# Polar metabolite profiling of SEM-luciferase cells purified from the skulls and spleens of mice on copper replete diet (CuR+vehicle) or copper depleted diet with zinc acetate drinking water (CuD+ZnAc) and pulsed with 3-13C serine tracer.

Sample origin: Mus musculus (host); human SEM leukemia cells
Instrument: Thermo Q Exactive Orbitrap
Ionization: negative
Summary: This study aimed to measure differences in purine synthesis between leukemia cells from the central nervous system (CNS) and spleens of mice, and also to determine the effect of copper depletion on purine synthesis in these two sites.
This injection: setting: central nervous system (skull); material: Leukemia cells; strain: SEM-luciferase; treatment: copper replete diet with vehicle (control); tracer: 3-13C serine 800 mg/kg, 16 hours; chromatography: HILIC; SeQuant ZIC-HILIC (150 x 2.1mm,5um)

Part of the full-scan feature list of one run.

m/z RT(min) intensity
177.029 13.12 6.9e5
175.017 13.12 3.9e5
175.019 13.12 3.2e5
373.024 13.12 3.2e5
175.033 13.12 3.1e5
346.057 13.12 2.3e5
278.999 13.12 1.5e5
390.983 13.14 1.4e5
101.025 13.18 4.1e6
390.037 13.18 1.8e5
591.086 13.18 1.5e5
295.886 13.20 6.6e5
146.018 13.20 1.7e5
80.965 13.22 1.6e6
297.884 13.26 4.9e5
112.988 13.28 7.3e5
365.038 13.30 2.7e5
370.957 13.30 2.1e5
233.945 13.30 1.7e5
292.979 13.30 1.6e5
145.015 13.32 2.5e6
231.948 13.32 3.7e5
197.997 13.32 3.3e5
134.048 13.34 3.6e6
123.999 13.34 3.1e6
155.000 13.34 1.3e6
226.997 13.34 3.1e5
154.004 13.34 1.9e5
288.951 13.34 1.7e5
96.970 13.37 3.0e6
254.016 13.37 3.7e5
396.971 13.37 1.7e5
101.025 13.39 3.8e6
319.032 13.39 3.8e5
311.881 13.39 2.1e5
175.033 13.43 2.3e5
233.031 13.43 1.5e5
367.053 13.45 7.4e5
419.048 13.45 4.7e5
127.898 13.45 1.4e5
